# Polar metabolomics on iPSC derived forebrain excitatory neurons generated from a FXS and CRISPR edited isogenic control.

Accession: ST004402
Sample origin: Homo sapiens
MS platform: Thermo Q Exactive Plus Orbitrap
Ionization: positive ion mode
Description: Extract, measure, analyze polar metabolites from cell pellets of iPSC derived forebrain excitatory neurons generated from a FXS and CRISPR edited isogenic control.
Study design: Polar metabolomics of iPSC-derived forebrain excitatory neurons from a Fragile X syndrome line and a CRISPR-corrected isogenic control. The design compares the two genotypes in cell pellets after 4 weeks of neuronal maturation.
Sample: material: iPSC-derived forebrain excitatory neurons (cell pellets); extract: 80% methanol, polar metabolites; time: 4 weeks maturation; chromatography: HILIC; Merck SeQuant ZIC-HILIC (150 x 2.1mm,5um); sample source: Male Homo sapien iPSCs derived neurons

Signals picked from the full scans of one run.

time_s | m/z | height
240 | 132.089 | 4.8e4
240 | 238.180 | 4.4e4
240 | 124.112 | 4.1e4
240 | 175.123 | 4.0e4
240 | 182.190 | 3.8e4
240 | 128.090 | 3.6e4
240 | 197.103 | 3.3e4
242 | 188.107 | 3.5e4
243 | 127.123 | 3.2e5
243 | 99.075 | 7.7e4
243 | 177.077 | 6.3e4
243 | 217.119 | 4.5e4
243 | 89.108 | 4.0e4
243 | 111.044 | 3.8e4
245 | 125.071 | 2.9e5
245 | 163.098 | 2.5e5
245 | 155.154 | 1.9e5
245 | 118.123 | 1.9e5
245 | 209.102 | 8.4e4
245 | 155.093 | 8.2e4
245 | 206.154 | 5.2e4
245 | 215.158 | 4.8e4
245 | 131.126 | 4.8e4
245 | 184.133 | 4.5e4
245 | 141.983 | 4.1e4
245 | 252.159 | 4.0e4
245 | 180.088 | 3.9e4
245 | 194.129 | 3.9e4
246 | 85.029 | 1.9e5
246 | 131.082 | 5.6e4
246 | 164.107 | 4.9e4
248 | 139.988 | 1.0e5
248 | 214.107 | 9.6e4
248 | 173.081 | 9.3e4
248 | 234.918 | 5.8e4
248 | 226.012 | 4.9e4
248 | 146.060 | 4.4e4
248 | 260.258 | 3.9e4
248 | 264.196 | 3.3e4
249 | 232.142 | 1.8e5
249 | 144.927 | 1.1e5
249 | 233.152 | 9.6e4
249 | 145.105 | 8.8e4
249 | 118.082 | 8.1e4
249 | 166.975 | 6.6e4
249 | 296.051 | 4.5e4
249 | 153.113 | 4.3e4
249 | 206.067 | 3.4e4
251 | 156.102 | 1.1e5
251 | 164.071 | 5.0e4
251 | 125.038 | 4.5e4
251 | 236.092 | 3.8e4
251 | 226.107 | 3.8e4
251 | 212.106 | 3.5e4
251 | 192.077 | 2.9e4
252 | 196.097 | 4.9e4
252 | 112.095 | 4.1e4
252 | 158.040 | 4.0e4
253 | 72.081 | 4.3e5
253 | 144.982 | 2.9e5
253 | 256.093 | 1.5e5
253 | 115.050 | 9.5e4
253 | 212.033 | 8.8e4
253 | 206.117 | 8.0e4
253 | 84.056 | 7.4e4
253 | 196.108 | 5.0e4
253 | 147.055 | 4.7e4
253 | 132.089 | 4.2e4
253 | 211.144 | 3.7e4
253 | 105.074 | 3.6e4
253 | 335.158 | 3.3e4
255 | 128.107 | 8.8e4
255 | 183.088 | 4.3e4
255 | 234.149 | 4.2e4
255 | 149.060 | 3.9e4
255 | 149.074 | 3.7e4
255 | 224.092 | 3.4e4
256 | 162.112 | 3.0e5
256 | 100.051 | 7.1e4
256 | 101.116 | 5.2e4
256 | 283.165 | 5.2e4
256 | 252.025 | 4.6e4
256 | 173.129 | 2.9e4
258 | 245.113 | 1.3e5
258 | 118.090 | 1.0e5
258 | 164.930 | 3.5e4
259 | 111.067 | 6.4e4
259 | 393.297 | 5.2e4
259 | 132.121 | 5.1e4
259 | 165.139 | 5.0e4
259 | 202.922 | 4.3e4
259 | 214.144 | 4.1e4
261 | 123.092 | 8.0e4
261 | 455.186 | 6.4e4
261 | 85.040 | 4.8e4
261 | 208.097 | 4.2e4
261 | 184.133 | 3.9e4
261 | 200.128 | 3.9e4
262 | 144.982 | 2.8e5
262 | 257.149 | 1.5e5
262 | 191.049 | 8.3e4
262 | 140.107 | 5.7e4
264 | 154.086 | 2.2e5
264 | 170.129 | 4.2e4
264 | 266.080 | 3.6e4
265 | 88.022 | 2.7e5
265 | 244.098 | 2.2e5
265 | 269.211 | 4.3e4
265 | 421.173 | 4.0e4
265 | 187.144 | 3.7e4
265 | 215.158 | 3.1e4
267 | 231.120 | 5.9e4
267 | 107.049 | 4.3e4
267 | 250.093 | 4.1e4
267 | 194.129 | 3.6e4
268 | 134.027 | 3.5e5
268 | 70.066 | 2.2e5
268 | 183.077 | 8.0e4
268 | 267.173 | 5.3e4
268 | 154.050 | 4.2e4
268 | 144.138 | 3.4e4
268 | 124.041 | 3.4e4
269 | 123.055 | 3.1e5
269 | 180.102 | 2.9e5
269 | 200.082 | 1.6e5
269 | 182.081 | 1.3e5
269 | 222.085 | 9.2e4
269 | 258.134 | 9.0e4
269 | 170.096 | 8.9e4
269 | 118.092 | 4.7e4
269 | 238.107 | 4.6e4
269 | 102.055 | 4.6e4
269 | 215.094 | 4.2e4
269 | 179.130 | 3.1e4
271 | 154.086 | 3.9e5
271 | 113.071 | 3.5e5
272 | 99.056 | 3.2e5
272 | 305.124 | 2.7e5
272 | 150.066 | 1.0e5
272 | 188.093 | 1.0e5
272 | 138.055 | 9.6e4
272 | 220.097 | 8.4e4
272 | 168.150 | 5.5e4
272 | 252.159 | 5.1e4
272 | 71.061 | 4.9e4
272 | 193.122 | 3.8e4
274 | 201.089 | 7.7e4
274 | 113.091 | 6.7e4
274 | 142.098 | 6.6e4
274 | 259.190 | 5.9e4
274 | 158.986 | 5.9e4
274 | 141.051 | 3.6e4
274 | 194.137 | 3.1e4
275 | 90.055 | 3.8e5
275 | 134.118 | 3.3e5
275 | 160.097 | 1.8e5
275 | 175.098 | 1.5e5
275 | 210.112 | 1.1e5
275 | 194.067 | 9.4e4
275 | 153.077 | 8.2e4
275 | 169.108 | 7.7e4
275 | 246.114 | 6.8e4
275 | 176.107 | 5.4e4
275 | 165.102 | 5.2e4
275 | 178.061 | 4.7e4
275 | 180.077 | 4.3e4
275 | 324.091 | 4.0e4
275 | 159.100 | 3.5e4
277 | 264.082 | 2.6e5
277 | 202.096 | 2.1e5
277 | 164.093 | 1.1e5
277 | 118.082 | 8.9e4
277 | 182.092 | 8.7e4
277 | 213.106 | 8.1e4
277 | 238.144 | 8.0e4
277 | 102.067 | 7.5e4
277 | 155.093 | 6.9e4
277 | 72.045 | 6.6e4
277 | 244.118 | 4.9e4
277 | 183.088 | 4.3e4
277 | 228.196 | 4.2e4
277 | 137.107 | 4.2e4
277 | 171.138 | 3.9e4
277 | 176.082 | 3.7e4
278 | 100.112 | 4.2e5
278 | 120.081 | 2.6e5
278 | 125.082 | 1.9e5
278 | 148.087 | 1.7e5
278 | 87.092 | 1.5e5
278 | 221.115 | 1.5e5
278 | 127.050 | 1.2e5
278 | 126.055 | 1.1e5
278 | 328.139 | 1.1e5
278 | 118.091 | 1.0e5
278 | 174.112 | 8.9e4
278 | 121.076 | 7.5e4
278 | 99.067 | 7.4e4
278 | 98.097 | 6.5e4
279 | 137.059 | 5.6e4
279 | 220.013 | 3.5e4
279 | 89.108 | 3.5e4
281 | 222.122 | 2.8e5
281 | 186.124 | 1.1e5
281 | 123.081 | 5.2e4
281 | 173.128 | 3.9e4
282 | 98.024 | 5.9e4
282 | 109.101 | 5.7e4
282 | 129.055 | 5.1e4
282 | 149.074 | 3.6e4
284 | 136.087 | 3.9e5
284 | 140.082 | 3.6e5
284 | 122.071 | 3.5e5
284 | 126.066 | 3.0e5
284 | 143.154 | 2.9e5
284 | 125.107 | 2.4e5
284 | 149.082 | 2.0e5
284 | 227.085 | 1.9e5
284 | 87.056 | 1.8e5
284 | 146.980 | 1.7e5
284 | 179.093 | 1.5e5
284 | 141.066 | 1.4e5
284 | 128.082 | 1.4e5
284 | 126.103 | 1.3e5
284 | 405.199 | 1.2e5
284 | 116.107 | 1.2e5
284 | 118.082 | 1.1e5
284 | 137.071 | 1.0e5
284 | 169.986 | 7.3e4
284 | 75.056 | 6.5e4
284 | 176.093 | 6.1e4
284 | 416.373 | 5.7e4
284 | 180.113 | 5.7e4
284 | 168.102 | 4.9e4
284 | 335.157 | 4.8e4
284 | 194.129 | 4.0e4
284 | 89.060 | 3.8e4
284 | 147.055 | 3.7e4
284 | 226.180 | 3.2e4
285 | 113.108 | 4.4e5
285 | 136.048 | 1.9e5
285 | 139.087 | 1.5e5
285 | 258.074 | 1.3e5
285 | 208.133 | 9.1e4
285 | 181.108 | 8.5e4
285 | 183.149 | 6.9e4
285 | 214.108 | 5.8e4
285 | 195.113 | 5.8e4
285 | 91.095 | 5.3e4
285 | 96.064 | 5.2e4
285 | 197.128 | 5.0e4
285 | 186.185 | 3.6e4
287 | 89.071 | 9.1e4
287 | 135.067 | 7.5e4
287 | 189.113 | 5.7e4
287 | 194.104 | 5.4e4
287 | 230.139 | 4.7e4
288 | 258.170 | 1.5e5
288 | 145.097 | 1.3e5
288 | 246.099 | 1.2e5
288 | 222.112 | 8.9e4
288 | 478.165 | 8.5e4
288 | 118.091 | 8.3e4
288 | 211.137 | 6.3e4
288 | 207.018 | 6.3e4
288 | 163.075 | 5.3e4
288 | 129.139 | 5.2e4
288 | 325.154 | 5.2e4
288 | 159.076 | 5.2e4
288 | 189.123 | 3.6e4
290 | 267.077 | 2.3e5
290 | 146.118 | 2.1e5
290 | 453.187 | 9.5e4
290 | 250.043 | 9.4e4
290 | 157.989 | 5.5e4
290 | 132.066 | 5.4e4
290 | 247.091 | 4.9e4
290 | 71.061 | 4.9e4
290 | 215.103 | 4.6e4
291 | 107.049 | 3.7e5
291 | 209.095 | 7.0e4
291 | 164.107 | 5.6e4
291 | 115.063 | 5.5e4
292 | 345.087 | 1.8e5
292 | 237.087 | 1.6e5
292 | 119.073 | 1.6e5
292 | 216.066 | 1.0e5
292 | 227.103 | 7.1e4
292 | 278.248 | 3.9e4
294 | 86.061 | 4.3e5
294 | 252.048 | 1.6e5
294 | 232.118 | 1.1e5
294 | 153.102 | 1.0e5
294 | 170.092 | 9.4e4
294 | 213.160 | 8.4e4
294 | 584.171 | 8.4e4
294 | 170.065 | 7.0e4
295 | 734.569 | 2.2e5
295 | 120.090 | 2.2e5
295 | 762.597 | 1.1e5
295 | 195.088 | 8.1e4
295 | 249.159 | 7.8e4
295 | 104.037 | 6.2e4
295 | 446.167 | 6.1e4
297 | 207.113 | 4.6e5
297 | 222.116 | 3.3e5
297 | 140.068 | 3.3e5
297 | 418.112 | 3.3e5
297 | 166.098 | 2.9e5
297 | 120.088 | 2.8e5
297 | 166.072 | 2.1e5
297 | 760.584 | 2.1e5
297 | 120.123 | 2.0e5
297 | 552.163 | 8.9e4
297 | 140.071 | 7.4e4
297 | 141.077 | 7.4e4
297 | 132.081 | 6.9e4
297 | 440.094 | 6.1e4
297 | 111.044 | 6.1e4
298 | 397.111 | 2.4e5
298 | 148.076 | 2.1e5
298 | 518.214 | 1.5e5
298 | 200.184 | 1.2e5
298 | 108.081 | 8.8e4
298 | 245.059 | 7.3e4
298 | 158.040 | 7.0e4
298 | 270.109 | 5.8e4
300 | 214.099 | 2.0e5
300 | 421.137 | 1.9e5
300 | 404.218 | 1.8e5
300 | 470.143 | 1.7e5
300 | 232.040 | 1.3e5
300 | 391.094 | 1.1e5
300 | 114.055 | 1.1e5
300 | 157.134 | 8.7e4
300 | 106.065 | 8.1e4
301 | 102.047 | 3.1e5
301 | 93.070 | 2.7e5
301 | 136.076 | 2.4e5
301 | 77.039 | 2.1e5
301 | 409.066 | 1.7e5
301 | 261.121 | 1.5e5
301 | 92.058 | 1.5e5
301 | 192.102 | 1.5e5
301 | 761.587 | 1.4e5
301 | 212.084 | 1.4e5
301 | 280.121 | 1.3e5
301 | 548.296 | 1.3e5
301 | 387.084 | 1.3e5
301 | 215.094 | 1.2e5
301 | 123.067 | 1.0e5
301 | 180.138 | 9.7e4
301 | 140.969 | 9.5e4
301 | 788.615 | 9.4e4
301 | 105.074 | 7.6e4
301 | 172.076 | 6.5e4
303 | 166.074 | 2.8e5
303 | 268.133 | 2.8e5
303 | 193.095 | 2.7e5
303 | 166.065 | 2.2e5
303 | 241.154 | 2.0e5
303 | 120.067 | 2.0e5
303 | 369.112 | 1.7e5
303 | 735.572 | 1.4e5
303 | 333.147 | 1.3e5
303 | 178.086 | 1.3e5
303 | 117.066 | 8.7e4
303 | 117.074 | 8.6e4
303 | 187.098 | 8.2e4
303 | 185.128 | 7.8e4
303 | 100.040 | 7.8e4
303 | 133.079 | 6.8e4
303 | 259.190 | 6.5e4
303 | 353.207 | 6.3e4
303 | 283.165 | 5.5e4
304 | 120.094 | 3.5e5
304 | 105.070 | 2.8e5
304 | 228.232 | 1.7e5
304 | 184.073 | 1.7e5
304 | 166.062 | 1.6e5
304 | 94.066 | 1.3e5
304 | 155.081 | 1.1e5
304 | 229.155 | 1.1e5
304 | 123.092 | 9.3e4
304 | 166.019 | 8.4e4
305 | 154.053 | 1.8e5
305 | 220.040 | 1.6e5
305 | 212.106 | 1.4e5
305 | 230.046 | 1.3e5
305 | 158.081 | 1.1e5
305 | 204.102 | 9.9e4
305 | 325.191 | 9.8e4
305 | 89.071 | 9.3e4
305 | 135.092 | 7.3e4
305 | 142.948 | 6.9e4
305 | 187.108 | 6.3e4
305 | 226.024 | 5.8e4
305 | 164.070 | 5.6e4
307 | 193.108 | 1.0e5
307 | 212.103 | 9.9e4
307 | 423.183 | 7.9e4
